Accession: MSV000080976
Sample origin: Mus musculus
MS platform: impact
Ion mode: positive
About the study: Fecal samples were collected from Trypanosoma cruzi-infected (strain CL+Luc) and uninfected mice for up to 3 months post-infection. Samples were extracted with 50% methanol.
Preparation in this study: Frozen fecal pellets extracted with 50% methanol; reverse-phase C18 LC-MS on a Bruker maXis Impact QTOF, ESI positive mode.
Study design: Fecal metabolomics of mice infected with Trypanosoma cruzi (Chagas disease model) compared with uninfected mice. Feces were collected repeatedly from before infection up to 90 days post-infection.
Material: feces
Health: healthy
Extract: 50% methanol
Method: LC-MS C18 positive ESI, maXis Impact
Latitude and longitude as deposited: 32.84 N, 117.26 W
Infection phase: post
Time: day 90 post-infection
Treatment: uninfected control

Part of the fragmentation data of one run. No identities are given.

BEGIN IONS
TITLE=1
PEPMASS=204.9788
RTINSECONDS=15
156.979 999
174.989 973
138.968 450
84.086 302
142.091 236
148.964 211
176.987 190
164.995 183
198.004 159
184.016 149
175.990 121
120.958 121
179.995 111
157.978 102
166.005 100
182.000 89
158.977 84
146.987 77
163.982 69
182.984 61
200.996 55
165.984 55
183.010 47
149.969 46
185.015 46
113.011 45
160.051 44
202.986 44
END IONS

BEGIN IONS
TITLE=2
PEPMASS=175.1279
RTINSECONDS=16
70.071 999
130.101 267
113.076 181
84.965 109
84.084 80
158.095 79
116.075 74
159.083 72
105.009 71
86.998 68
98.067 65
123.019 60
131.023 53
84.051 41
112.094 41
136.934 38
156.982 38
71.056 37
102.973 35
131.005 35
146.035 35
162.998 34
101.016 33
110.014 33
116.993 31
120.025 30
133.038 30
END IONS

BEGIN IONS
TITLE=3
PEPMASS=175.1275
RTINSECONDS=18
70.071 999
130.102 258
84.965 138
84.087 121
98.065 103
113.076 103
131.006 103
149.016 98
98.981 77
128.023 67
116.077 66
146.034 54
112.998 45
134.023 45
158.096 42
162.997 41
161.982 40
112.081 39
71.077 38
102.978 37
116.024 37
135.005 37
163.994 34
END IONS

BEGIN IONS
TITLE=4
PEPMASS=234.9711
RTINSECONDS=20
98.980 999
162.997 705
84.964 458
116.989 369
218.987 367
190.992 335
144.985 287
131.022 249
158.930 239
135.002 215
84.086 207
192.993 207
128.989 204
220.986 203
166.003 200
164.997 198
147.000 171
216.128 168
187.051 158
184.015 155
133.038 154
110.979 142
176.944 140
191.995 136
151.049 135
119.023 133
163.998 133
126.976 132
END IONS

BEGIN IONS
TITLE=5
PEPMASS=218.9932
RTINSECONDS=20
147.018 999
84.965 942
119.022 912
129.007 909
162.998 850
101.013 685
131.006 558
149.017 482
161.034 473
84.086 464
131.022 446
143.024 367
164.998 361
190.991 353
137.033 277
173.032 266
136.935 258
133.039 213
126.978 210
156.106 198
167.025 196
102.974 193
144.987 191
171.027 191
116.991 183
189.036 180
98.980 178
160.049 178
END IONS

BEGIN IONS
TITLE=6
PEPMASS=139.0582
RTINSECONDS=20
93.050 999
121.044 514
95.065 239
81.049 217
137.049 118
110.039 112
139.054 103
119.040 82
118.924 52
94.052 51
123.017 50
116.992 48
82.045 46
122.048 44
120.041 38
105.006 35
96.074 34
105.050 33
97.040 32
84.083 31
98.981 31
END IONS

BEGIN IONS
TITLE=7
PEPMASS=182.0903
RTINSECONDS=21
91.059 999
136.080 777
119.053 667
95.054 488
123.049 450
131.024 238
149.034 223
107.053 213
113.013 117
105.049 113
174.989 87
118.069 85
147.047 79
104.112 71
84.086 69
120.055 61
137.083 54
109.069 54
96.055 47
156.980 43
92.062 39
77.044 38
98.981 37
165.059 36
103.058 35
148.044 35
123.008 33
162.999 32
END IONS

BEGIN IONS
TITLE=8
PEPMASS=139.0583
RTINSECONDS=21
93.049 999
121.044 549
95.064 206
81.050 196
137.050 173
119.039 118
110.039 100
94.048 72
86.998 62
96.073 57
120.041 48
105.008 45
136.936 32
123.017 30
END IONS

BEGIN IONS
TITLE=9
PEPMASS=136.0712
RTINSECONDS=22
119.039 999
110.039 230
91.059 198
93.050 178
92.028 147
94.045 132
121.045 117
107.053 114
82.042 87
120.044 56
120.020 42
END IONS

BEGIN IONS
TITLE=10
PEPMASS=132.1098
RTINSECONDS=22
86.101 999
84.084 249
69.076 132
87.104 104
70.072 69
85.091 61
84.965 50
END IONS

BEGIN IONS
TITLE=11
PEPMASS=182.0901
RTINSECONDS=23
91.059 999
136.080 881
119.053 774
123.048 605
95.054 557
107.054 231
149.033 160
131.024 147
105.050 139
147.049 115
118.069 88
120.056 78
113.014 74
92.061 60
84.086 57
137.084 55
148.045 54
109.069 47
117.060 46
103.059 44
174.987 38
156.980 35
77.045 32
165.059 31
154.040 30
END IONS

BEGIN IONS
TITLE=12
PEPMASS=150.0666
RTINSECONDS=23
105.007 999
86.998 790
84.049 559
128.023 487
123.018 337
61.018 289
68.989 283
110.012 275
146.034 194
88.000 188
100.029 177
135.034 156
82.019 133
96.992 127
102.061 125
133.037 125
110.038 96
106.007 94
104.056 91
118.038 91
85.053 87
148.138 87
84.965 80
84.086 79
123.083 69
119.040 55
87.032 54
88.995 52
END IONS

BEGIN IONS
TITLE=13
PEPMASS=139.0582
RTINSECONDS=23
93.049 999
121.044 829
137.050 337
95.066 270
81.050 242
119.041 231
110.039 219
122.047 87
94.046 81
92.027 57
82.044 54
120.043 52
96.073 45
66.042 45
97.045 42
123.061 41
84.086 38
68.044 37
105.007 37
100.028 35
END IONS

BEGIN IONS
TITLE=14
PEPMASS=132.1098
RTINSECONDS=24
86.101 999
84.086 248
69.077 103
87.106 85
132.106 59
84.965 52
85.090 47
END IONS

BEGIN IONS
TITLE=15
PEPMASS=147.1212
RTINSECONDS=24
84.085 999
100.117 772
84.049 714
85.093 297
86.100 150
61.018 101
70.071 92
105.005 75
128.053 74
86.064 62
86.997 62
74.029 60
133.037 55
119.025 50
84.967 44
END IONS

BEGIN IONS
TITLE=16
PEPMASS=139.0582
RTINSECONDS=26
93.049 999
121.043 563
137.050 283
110.039 178
119.039 172
95.065 153
139.055 134
94.047 100
122.047 67
81.050 51
120.039 43
82.046 42
END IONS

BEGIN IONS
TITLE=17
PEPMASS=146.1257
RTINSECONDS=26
100.116 999
84.085 532
85.092 421
84.049 414
86.101 149
70.070 142
144.107 81
101.119 76
119.054 69
128.053 66
82.071 61
91.058 56
105.049 52
86.998 45
85.037 43
84.967 37
146.123 37
END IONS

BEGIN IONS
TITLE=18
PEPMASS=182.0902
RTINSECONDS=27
91.059 999
136.080 655
119.053 582
123.048 455
95.054 423
107.053 182
105.049 131
149.033 82
118.070 80
92.063 80
131.023 67
147.049 64
109.069 51
77.044 42
103.058 42
137.083 39
148.043 35
113.013 33
END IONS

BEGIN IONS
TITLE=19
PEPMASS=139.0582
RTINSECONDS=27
93.049 999
121.044 650
137.050 593
119.039 439
110.040 340
95.065 177
94.048 90
82.045 60
66.038 60
103.059 56
92.029 53
120.042 46
122.046 45
120.025 45
67.038 40
111.042 37
81.051 35
97.044 31
END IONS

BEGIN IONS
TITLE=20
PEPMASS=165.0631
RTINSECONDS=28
95.054 999
123.049 531
84.964 511
105.049 471
91.059 381
119.054 325
77.043 192
84.085 116
103.058 108
149.050 108
102.975 94
96.059 86
94.045 79
86.100 72
70.070 71
150.032 67
135.033 62
148.044 61
124.056 55
130.088 53
153.047 50
END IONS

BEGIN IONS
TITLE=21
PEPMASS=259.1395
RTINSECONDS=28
84.085 999
195.117 423
213.126 385
131.022 247
149.033 219
170.084 206
86.101 193
168.106 183
130.054 147
130.089 141
142.054 135
231.040 129
85.088 103
84.049 94
213.028 85
177.028 80
125.005 72
114.060 68
162.064 68
233.038 68
196.119 61
214.132 60
129.107 59
147.116 55
132.108 54
113.012 51
133.021 49
143.024 47
END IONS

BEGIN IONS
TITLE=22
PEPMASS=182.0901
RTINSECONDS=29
91.059 999
136.080 616
119.053 569
123.048 473
95.054 438
107.054 184
105.049 146
118.069 70
131.023 62
149.034 61
147.047 58
92.062 45
109.070 42
77.044 37
137.083 34
120.058 34
113.013 32
END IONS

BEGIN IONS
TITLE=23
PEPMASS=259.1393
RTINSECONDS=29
84.085 999
195.116 473
213.127 449
149.034 269
86.101 241
131.023 240
170.085 227
231.039 175
168.105 142
142.054 141
114.059 135
213.027 128
130.054 127
130.091 116
113.012 116
177.026 116
85.089 77
129.107 75
196.120 68
195.041 66
84.050 62
147.117 57
184.079 54
203.043 54
132.103 50
125.005 49
144.055 49
122.101 47
END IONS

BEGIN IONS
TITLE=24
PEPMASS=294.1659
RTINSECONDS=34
222.027 999
206.120 851
250.022 625
196.048 565
264.037 536
88.044 420
194.033 403
236.043 402
204.019 353
162.059 346
240.038 345
107.053 314
144.106 307
238.060 302
136.080 241
252.019 229
178.037 223
224.029 210
251.024 200
110.075 198
232.013 193
266.037 183
223.030 172
230.143 167
265.040 162
254.054 156
197.051 154
176.024 147
END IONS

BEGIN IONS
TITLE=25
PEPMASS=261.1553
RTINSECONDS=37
84.085 999
86.101 531
130.054 309
130.091 169
195.116 167
213.127 147
84.049 143
132.106 124
246.092 124
254.057 120
168.104 117
147.117 108
147.079 104
147.018 93
170.086 90
85.089 84
119.023 77
129.105 75
114.059 74
142.054 67
136.079 66
140.074 57
148.064 52
128.076 51
185.031 50
238.061 50
173.028 47
143.024 46
END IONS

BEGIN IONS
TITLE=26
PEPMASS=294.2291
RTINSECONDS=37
206.121 999
222.029 361
107.053 304
236.043 211
250.023 211
240.039 192
264.039 189
196.049 172
88.044 168
144.106 135
194.032 134
238.059 113
162.059 104
277.197 101
207.123 90
149.065 87
232.011 80
224.028 80
251.022 79
72.087 76
230.142 69
110.075 66
204.016 63
223.031 63
241.042 61
152.060 58
197.048 58
254.053 57
END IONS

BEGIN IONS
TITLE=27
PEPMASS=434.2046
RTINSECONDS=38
169.100 999
201.073 510
127.092 347
323.160 347
392.180 313
84.086 248
416.182 221
147.117 219
130.090 208
257.201 185
110.076 161
374.171 145
272.132 138
162.057 134
260.143 127
306.137 125
112.116 124
129.107 123
235.059 122
130.055 121
240.177 120
324.165 120
72.087 116
432.248 114
175.126 109
187.080 109
307.134 109
86.105 105
END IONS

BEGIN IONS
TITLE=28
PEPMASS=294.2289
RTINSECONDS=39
206.121 999
107.054 353
222.028 196
88.044 155
144.107 135
250.023 120
277.195 109
196.050 101
240.038 101
194.033 98
264.038 98
236.045 90
207.126 84
149.064 78
238.058 62
162.057 58
230.142 56
72.086 54
204.016 54
84.087 44
224.028 40
197.050 39
232.011 38
252.017 36
265.039 35
220.047 35
112.116 35
138.059 33
END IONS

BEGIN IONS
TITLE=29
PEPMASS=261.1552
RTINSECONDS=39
84.085 999
86.101 572
195.118 326
130.054 249
84.048 223
246.091 218
213.126 193
148.064 162
130.090 160
102.059 135
254.056 132
170.086 111
168.109 96
72.086 96
136.084 94
85.089 90
70.072 87
173.030 85
129.105 80
161.032 77
205.098 75
144.072 74
147.117 72
162.061 72
215.143 69
141.068 65
236.047 64
129.007 61
END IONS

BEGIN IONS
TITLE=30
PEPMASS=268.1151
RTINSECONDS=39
136.066 999
137.050 189
221.168 117
137.111 70
110.075 61
152.060 57
120.086 48
150.058 38
END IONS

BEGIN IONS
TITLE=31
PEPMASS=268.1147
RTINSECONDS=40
136.066 999
137.050 210
221.170 101
137.111 63
152.060 63
84.085 58
120.085 57
266.190 45
150.059 37
110.075 36
165.058 33
END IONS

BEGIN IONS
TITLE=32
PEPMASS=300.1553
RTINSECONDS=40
121.069 999
282.136 229
150.096 224
110.075 89
84.085 63
122.072 54
103.060 51
86.101 50
162.059 44
70.070 43
93.073 38
144.068 37
130.091 36
136.067 36
133.070 34
184.059 31
152.062 30
END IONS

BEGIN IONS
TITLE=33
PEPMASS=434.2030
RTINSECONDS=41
169.101 999
201.073 628
392.177 386
127.090 308
323.160 263
416.185 232
257.202 182
183.118 178
159.062 171
110.077 148
130.089 148
72.086 137
306.131 133
70.071 133
240.176 118
375.155 113
129.107 104
156.081 103
374.171 102
86.103 95
84.086 95
252.093 95
289.173 95
393.178 94
147.116 91
432.233 87
198.167 86
215.086 85
END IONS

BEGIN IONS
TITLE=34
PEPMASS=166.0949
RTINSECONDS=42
120.085 999
103.059 717
105.049 122
121.088 79
91.059 64
104.061 56
93.074 52
95.054 45
79.060 32
84.965 31
END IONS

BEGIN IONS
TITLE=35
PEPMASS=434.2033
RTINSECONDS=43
169.100 999
201.073 842
392.180 690
323.159 496
127.091 445
306.133 402
110.075 315
170.105 296
130.091 280
147.115 273
374.170 263
416.178 261
289.173 239
257.203 227
183.115 221
272.146 219
162.059 209
159.063 195
129.106 188
235.063 184
324.158 181
151.088 173
173.097 169
347.162 169
240.173 161
112.045 151
417.173 149
137.052 148
END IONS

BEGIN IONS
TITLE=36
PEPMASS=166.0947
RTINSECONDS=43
120.085 999
103.059 729
105.049 120
91.059 77
121.088 73
93.075 61
104.062 52
79.059 50
95.054 47
77.044 43
END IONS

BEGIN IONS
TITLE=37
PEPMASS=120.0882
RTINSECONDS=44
103.059 999
105.049 786
91.059 618
77.043 354
95.054 335
104.061 68
118.068 56
102.053 53
65.046 51
106.053 49
78.047 43
93.061 40
96.057 37
92.064 35
END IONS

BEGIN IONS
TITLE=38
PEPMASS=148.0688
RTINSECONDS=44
107.053 999
84.085 219
105.048 195
84.049 167
108.057 115
103.058 108
105.007 70
79.059 66
72.085 63
95.054 61
112.117 55
77.044 51
86.996 48
91.059 46
121.068 40
END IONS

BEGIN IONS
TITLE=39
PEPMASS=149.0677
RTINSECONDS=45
107.053 999
84.049 314
84.086 249
105.049 234
105.008 134
103.058 131
77.044 122
95.054 106
108.057 103
86.998 85
72.086 76
91.059 65
79.057 50
128.022 47
104.058 46
123.015 44
85.090 39
146.035 38
93.071 34
94.072 31
112.114 31
100.030 30
END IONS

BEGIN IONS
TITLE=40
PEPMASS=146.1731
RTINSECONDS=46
107.054 999
84.085 288
105.048 226
84.050 163
95.054 131
100.118 89
77.044 76
79.061 74
103.044 71
112.116 58
104.056 56
103.060 36
72.086 35
END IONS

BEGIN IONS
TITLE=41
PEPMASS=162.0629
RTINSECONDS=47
116.054 999
134.064 598
103.058 512
89.044 486
162.059 481
120.084 470
107.054 361
144.051 340
133.057 324
105.050 295
106.070 258
104.053 234
79.060 224
117.060 208
159.071 145
91.058 127
95.055 120
159.036 116
115.049 114
160.079 104
148.043 97
77.044 96
160.046 94
114.132 85
130.070 72
109.027 68
132.087 60
114.038 50
END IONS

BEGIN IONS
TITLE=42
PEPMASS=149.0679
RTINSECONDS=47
107.054 999
105.049 216
84.050 207
84.087 172
103.059 161
95.054 102
72.087 90
86.997 87
108.056 80
77.044 78
79.058 74
105.007 57
104.059 50
128.025 48
112.115 38
68.987 36
100.026 35
85.091 33
106.051 33
91.057 32
END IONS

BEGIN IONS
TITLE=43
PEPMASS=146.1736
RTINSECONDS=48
107.053 999
84.086 181
105.049 157
77.045 134
84.049 117
72.086 71
103.059 67
95.054 64
112.116 62
79.056 52
91.058 51
108.058 49
100.116 42
END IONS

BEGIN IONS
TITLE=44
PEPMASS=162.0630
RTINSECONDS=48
116.054 999
89.044 565
134.064 454
120.085 321
144.052 248
133.056 236
105.050 224
107.054 214
103.057 187
104.054 173
91.057 168
117.060 162
106.069 153
115.058 150
159.035 149
160.080 82
109.031 80
79.058 79
160.043 69
143.075 67
95.056 64
77.044 62
145.055 62
90.046 57
159.072 54
100.024 50
114.131 46
118.041 44
END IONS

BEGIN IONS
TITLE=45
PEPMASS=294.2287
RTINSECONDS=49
206.121 999
107.054 382
222.028 124
207.125 115
277.195 99
149.063 90
250.023 70
240.038 65
196.049 60
194.034 57
236.044 55
238.058 54
264.037 51
72.086 49
120.085 41
204.017 38
100.081 35
162.058 33
END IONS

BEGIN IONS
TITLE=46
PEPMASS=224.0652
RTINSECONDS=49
162.059 999
134.064 183
144.049 171
116.054 114
163.062 69
164.038 66
106.069 48
178.076 47
107.054 33
END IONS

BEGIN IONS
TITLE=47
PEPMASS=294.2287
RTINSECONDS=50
206.121 999
107.053 407
207.124 106
72.086 83
277.194 83
222.028 79
120.084 73
149.064 72
196.048 59
250.022 49
264.039 49
240.038 47
238.060 41
84.086 36
162.059 36
END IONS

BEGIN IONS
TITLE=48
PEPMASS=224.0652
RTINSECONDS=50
162.059 999
134.064 205
144.049 193
116.054 128
164.038 75
163.061 66
178.076 44
106.069 37
END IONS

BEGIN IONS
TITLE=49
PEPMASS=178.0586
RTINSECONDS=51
150.058 999
160.080 469
132.046 154
115.060 125
133.056 124
104.051 111
134.063 93
132.085 80
70.071 76
160.045 67
162.060 64
106.031 61
136.938 61
117.060 61
131.077 61
159.076 61
84.085 58
108.047 58
91.020 51
142.066 51
END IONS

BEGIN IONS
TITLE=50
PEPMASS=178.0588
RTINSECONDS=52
150.060 999
132.048 275
160.080 204
133.055 140
81.040 117
104.052 97
84.086 93
115.060 86
117.061 85
151.063 83
160.044 72
162.057 71
132.086 69
120.083 66
161.085 65
106.033 65
103.057 56
110.075 51
105.075 46
108.047 44
130.090 43
159.072 41
91.059 38
162.094 38
118.070 37
END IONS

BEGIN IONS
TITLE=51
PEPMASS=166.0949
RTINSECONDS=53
120.085 999
103.059 747
105.049 120
91.059 79
121.088 72
93.075 67
95.054 52
104.062 48
79.059 47
77.044 45
END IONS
